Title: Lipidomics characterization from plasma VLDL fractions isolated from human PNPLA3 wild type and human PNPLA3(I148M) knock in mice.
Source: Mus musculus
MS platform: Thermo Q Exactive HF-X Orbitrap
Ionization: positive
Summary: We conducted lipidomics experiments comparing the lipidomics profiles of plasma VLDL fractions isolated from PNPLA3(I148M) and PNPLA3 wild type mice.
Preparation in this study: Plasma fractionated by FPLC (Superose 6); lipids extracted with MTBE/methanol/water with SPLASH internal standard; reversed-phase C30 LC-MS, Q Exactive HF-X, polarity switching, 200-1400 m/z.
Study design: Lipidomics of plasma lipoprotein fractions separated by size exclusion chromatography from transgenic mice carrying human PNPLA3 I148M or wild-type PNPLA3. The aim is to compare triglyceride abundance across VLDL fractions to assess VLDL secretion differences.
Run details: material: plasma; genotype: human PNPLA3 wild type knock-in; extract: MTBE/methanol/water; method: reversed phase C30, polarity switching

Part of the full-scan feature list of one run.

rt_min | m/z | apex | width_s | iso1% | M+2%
25.40 | 393.1993 | 3.2e5 | 9 | - | -
25.40 | 307.2239 | 3.2e5 | 35 | - | -
25.40 | 469.2521 | 3.1e5 | 4 | - | -
25.40 | 411.2096 | 3.0e5 | 7 | - | -
25.40 | 205.0749 | 3.0e5 | 11 | - | -
25.40 | 285.1921 | 2.9e5 | 32 | - | -
25.40 | 340.1717 | 2.8e5 | 5 | - | -
25.40 | 249.2073 | 2.8e5 | 13 | - | -
25.40 | 348.1775 | 2.8e5 | 6 | - | -
25.40 | 383.2152 | 2.7e5 | 7 | - | -
25.40 | 363.2134 | 2.6e5 | 9 | - | -
25.40 | 322.1982 | 2.6e5 | 9 | - | -
25.40 | 238.1297 | 2.5e5 | 11 | - | -
25.40 | 427.2045 | 2.5e5 | 6 | - | -
25.40 | 273.0854 | 2.4e5 | 8 | - | -
25.40 | 350.1935 | 2.4e5 | 8 | - | -
25.40 | 264.2182 | 2.4e5 | 5 | - | -
25.40 | 289.2385 | 2.2e5 | 16 | - | -
25.40 | 294.1923 | 2.2e5 | 8 | - | -
25.40 | 421.2304 | 2.1e5 | 7 | - | -
25.40 | 254.1974 | 2.1e5 | 20 | - | -
25.40 | 277.1769 | 2.0e5 | 17 | - | -
25.40 | 264.1450 | 1.9e5 | 8 | - | -
25.40 | 222.1714 | 1.9e5 | 22 | - | -
25.40 | 334.1983 | 1.8e5 | 8 | - | -
25.40 | 330.1669 | 1.7e5 | 9 | - | -
25.40 | 242.1247 | 1.6e5 | 19 | - | -
25.41 | 261.0657 | 5.7e5 | 10 | - | -
25.41 | 351.2501 | 4.9e5 | 14 | - | -
25.41 | 291.1559 | 4.4e5 | 11 | - | -
25.41 | 247.1553 | 3.9e5 | 9 | - | -
25.41 | 266.1974 | 3.9e5 | 16 | - | -
25.41 | 289.1160 | 3.8e5 | 16 | - | -
25.41 | 280.0967 | 3.8e5 | 250 | - | -
25.41 | 309.2396 | 3.4e5 | 11 | - | -
25.41 | 251.1614 | 3.1e5 | 20 | - | -
25.41 | 301.1871 | 2.9e5 | 6 | - | -
25.41 | 201.1711 | 2.7e5 | 29 | - | -
25.41 | 340.2084 | 2.6e5 | 7 | - | -
25.41 | 305.2447 | 2.5e5 | 16 | - | -
25.41 | 423.2463 | 2.5e5 | 4 | - | -
25.41 | 289.2021 | 2.0e5 | 17 | - | -
25.41 | 292.2129 | 1.9e5 | 15 | - | -
25.41 | 391.2202 | 1.8e5 | 5 | - | -
25.41 | 251.1980 | 1.7e5 | 11 | - | -
25.43 | 242.1722 | 3.6e5 | 9 | - | -
25.43 | 263.1614 | 2.8e5 | 11 | - | -
25.43 | 341.2297 | 2.5e5 | 41 | - | -
25.43 | 369.2608 | 1.9e5 | 10 | - | -
25.43 | 329.2055 | 1.6e5 | 14 | - | -
25.44 | 211.0928 | 6.4e5 | 12 | - | -
25.44 | 398.3027 | 5.9e5 | 11 | - | -
25.44 | 281.2334 | 5.6e5 | 16 | - | -
25.44 | 293.2081 | 5.2e5 | 20 | - | -
25.44 | 347.2301 | 5.1e5 | 8 | - | -
25.44 | 269.2334 | 4.9e5 | 10 | - | -
25.44 | 242.1976 | 4.9e5 | 9 | - | -
25.44 | 331.2237 | 4.4e5 | 20 | - | -
25.44 | 403.3179 | 3.8e5 | 13 | - | -
25.44 | 216.1455 | 3.2e5 | 19 | - | -
25.44 | 220.1557 | 2.4e5 | 13 | - | -
25.44 | 268.2132 | 2.4e5 | 4 | - | -
25.44 | 207.0874 | 2.0e5 | 8 | - | -
25.44 | 315.2389 | 1.9e5 | 7 | - | -
25.44 | 247.1765 | 1.9e5 | 15 | - | -
25.44 | 337.2709 | 1.5e5 | 12 | - | -
25.44 | 268.1098 | 1.3e5 | 12 | - | -
25.46 | 301.2232 | 4.8e5 | 9 | - | -
25.46 | 311.2187 | 4.8e5 | 21 | - | -
25.46 | 347.2552 | 4.5e5 | 15 | - | -
25.46 | 234.1348 | 3.9e5 | 16 | - | -
25.46 | 305.2083 | 3.7e5 | 16 | - | -
25.46 | 305.1718 | 3.5e5 | 10 | - | -
25.46 | 325.2344 | 2.8e5 | 21 | - | -
25.46 | 281.2081 | 2.7e5 | 22 | - | -
25.46 | 257.1971 | 2.5e5 | 16 | - | -
25.46 | 268.1960 | 2.3e5 | 17 | - | -
25.46 | 339.2502 | 2.3e5 | 19 | - | -
25.46 | 384.2865 | 2.1e5 | 10 | - | -
25.46 | 355.2450 | 1.8e5 | 17 | - | -
25.46 | 290.1973 | 1.2e5 | 13 | - | -
25.47 | 229.1659 | 4.8e5 | 24 | - | -
25.47 | 349.2708 | 3.3e5 | 14 | - | -
25.47 | 321.1781 | 2.4e5 | 8 | - | -
25.47 | 363.2501 | 2.1e5 | 20 | - | -
25.47 | 270.1922 | 1.7e5 | 13 | - | -
25.49 | 317.1830 | 1.6e5 | 14 | - | -
25.50 | 259.1875 | 3.4e5 | 13 | - | -
25.50 | 230.1612 | 1.9e5 | 19 | - | -
25.50 | 365.2658 | 1.7e5 | 16 | - | -
25.50 | 204.1241 | 1.5e5 | 18 | - | -
25.50 | 219.1451 | 1.4e5 | 15 | - | -
25.50 | 319.1725 | 1.2e5 | 5 | - | -
25.51 | 292.1514 | 3.8e5 | 12 | - | -
25.51 | 266.2418 | 1.8e5 | 14 | - | -
25.51 | 336.2135 | 1.7e5 | 7 | - | -
25.51 | 305.2335 | 1.7e5 | 13 | - | -
25.51 | 363.1541 | 1.6e5 | 18 | - | -
25.51 | 351.1888 | 1.3e5 | 13 | - | -
25.53 | 314.1525 | 4.6e5 | 13 | 30 | 61
25.53 | 379.0134 | 3.2e5 | 5 | - | -
25.53 | 273.1920 | 2.6e5 | 25 | - | -
25.53 | 360.1580 | 2.4e5 | 13 | - | -
25.53 | 225.1539 | 1.8e5 | 6 | - | -
25.53 | 225.1960 | 1.3e5 | 20 | - | -
25.54 | 383.2513 | 2.2e5 | 13 | - | -
25.54 | 435.2213 | 1.3e5 | 8 | - | -
25.54 | 233.1143 | 1.2e5 | 15 | - | -
25.56 | 249.1459 | 6.6e5 | 19 | - | -
25.56 | 240.1822 | 3.6e5 | 23 | - | -
25.56 | 291.2178 | 2.9e5 | 26 | - | -
25.56 | 573.9002 | 1.9e5 | 6 | - | -
25.56 | 272.1833 | 1.5e5 | 15 | - | -
25.56 | 377.2656 | 1.5e5 | 15 | - | -
25.57 | 288.1778 | 4.6e5 | 15 | - | -
25.57 | 285.2031 | 2.5e5 | 22 | - | -
25.57 | 248.1615 | 1.9e5 | 16 | - | -
25.57 | 333.2759 | 1.4e5 | 24 | - | -
25.57 | 208.1556 | 1.3e5 | 24 | - | -
25.59 | 275.1614 | 3.6e5 | 29 | - | -
25.59 | 225.1879 | 1.9e5 | 12 | - | -
25.59 | 225.1112 | 1.5e5 | 10 | - | -
25.59 | 283.1506 | 1.2e5 | 15 | - | -
25.60 | 294.1671 | 3.0e5 | 18 | - | -
25.60 | 302.1934 | 2.6e5 | 22 | - | -
25.60 | 217.1658 | 2.5e5 | 26 | - | -
25.60 | 359.2150 | 2.0e5 | 13 | - | -
25.60 | 259.1765 | 1.6e5 | 17 | - | -
25.60 | 296.1829 | 1.4e5 | 26 | - | -
25.60 | 223.1305 | 1.3e5 | 11 | - | -
25.62 | 225.1578 | 4.2e5 | 14 | - | -
25.62 | 242.1612 | 3.9e5 | 41 | - | -
25.62 | 260.1831 | 2.0e5 | 13 | - | -
25.62 | 214.1664 | 1.9e5 | 21 | - | -
25.62 | 274.1656 | 1.7e5 | 15 | - | -
25.62 | 214.0499 | 1.4e5 | 21 | - | -
25.62 | 244.0856 | 1.3e5 | 17 | - | -
25.64 | 225.1608 | 3.8e5 | 12 | - | -
25.64 | 261.1670 | 1.7e5 | 13 | - | -
25.64 | 307.0313 | 1.2e5 | 80 | - | -
25.65 | 301.1979 | 2.3e5 | 22 | - | -
25.65 | 276.1816 | 1.3e5 | 20 | - | -
25.66 | 287.1824 | 5.5e5 | 23 | - | -
25.66 | 303.1774 | 3.4e5 | 16 | - | -
25.68 | 314.1929 | 2.0e5 | 18 | - | -
25.68 | 227.1973 | 1.6e5 | 23 | - | -
25.69 | 204.0553 | 1.3e5 | 16 | - | -
25.69 | 228.1649 | 1.2e5 | 26 | - | -
25.71 | 220.0696 | 2.3e5 | 19 | - | -
25.72 | 294.1110 | 3.4e5 | 20 | - | -
25.74 | 316.0016 | 2.3e5 | 25 | - | -
25.74 | 296.1092 | 1.5e5 | 18 | - | -
25.74 | 209.0428 | 1.2e5 | 28 | - | -
25.75 | 227.0904 | 4.8e5 | 19 | - | -
25.75 | 218.0714 | 4.7e5 | 23 | - | -
25.75 | 248.1057 | 3.8e5 | 18 | - | -
25.75 | 250.1037 | 2.0e5 | 19 | - | -
25.75 | 212.1139 | 1.3e5 | 25 | - | -
25.77 | 245.0543 | 5.3e5 | 29 | - | -
25.77 | 351.1284 | 3.1e5 | 21 | - | -
25.77 | 399.2442 | 2.1e5 | 14 | - | -
25.77 | 337.2095 | 1.3e5 | 15 | - | -
25.79 | 323.9315 | 1.6e5 | 31 | - | -
25.82 | 296.9706 | 2.4e5 | 27 | - | -
25.83 | 225.0655 | 2.2e5 | 43 | - | -
25.85 | 247.0497 | 1.7e5 | 32 | - | -
25.86 | 223.0701 | 5.3e5 | 45 | - | -
26.33 | 417.1755 | 2.0e5 | 45 | - | -
26.38 | 371.1699 | 1.3e5 | 55 | - | -
